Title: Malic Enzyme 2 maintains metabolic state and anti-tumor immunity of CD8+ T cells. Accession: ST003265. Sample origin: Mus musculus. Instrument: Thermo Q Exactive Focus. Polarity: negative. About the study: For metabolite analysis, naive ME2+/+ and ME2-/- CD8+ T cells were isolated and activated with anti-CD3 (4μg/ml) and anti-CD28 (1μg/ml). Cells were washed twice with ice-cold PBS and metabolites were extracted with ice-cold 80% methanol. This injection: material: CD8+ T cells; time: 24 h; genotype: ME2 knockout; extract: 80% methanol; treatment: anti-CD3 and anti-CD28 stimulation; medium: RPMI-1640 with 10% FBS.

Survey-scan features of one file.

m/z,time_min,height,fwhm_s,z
389.903,14.07,1.9e5,10,-
202.013,14.07,1.7e5,11,-
418.929,14.07,1.6e5,5,-
476.914,14.07,1.5e5,5,-
118.993,14.07,1.5e5,94,-
325.928,14.07,1.4e5,10,-
205.012,14.07,1.4e5,18,-
256.996,14.07,1.4e5,16,-
133.034,14.09,2.1e6,4,-
202.988,14.09,2.1e6,73,-
302.102,14.09,1.1e6,7,-
307.899,14.09,4.9e5,8,-
323.930,14.09,4.9e5,12,-
171.007,14.09,4.6e5,7,-
132.033,14.09,3.4e5,15,-
389.134,14.09,3.3e5,5,-
225.953,14.09,3.3e5,15,-
307.956,14.09,2.0e5,12,-
341.887,14.09,1.9e5,8,-
414.095,14.12,6.4e5,6,-
173.010,14.12,3.0e5,4,-
85.030,14.12,2.6e5,11,-
336.051,14.12,2.5e5,7,-
242.221,14.12,1.9e5,62,-
266.980,14.12,1.6e5,18,-
351.925,14.12,1.5e5,14,-
309.897,14.12,1.3e5,10,-
365.941,14.14,9.3e5,14,-
268.948,14.14,6.4e5,25,1
421.908,14.14,2.7e5,18,-
405.876,14.14,2.6e5,11,-
264.947,14.14,2.5e5,29,-
367.939,14.14,1.8e5,15,-
405.934,14.14,1.4e5,8,-
312.026,14.16,5.7e5,7,-
353.078,14.16,3.9e5,7,-
463.918,14.16,2.8e5,15,-
343.070,14.16,2.4e5,7,-
96.970,14.16,2.1e5,24,-
217.009,14.16,1.9e5,16,-
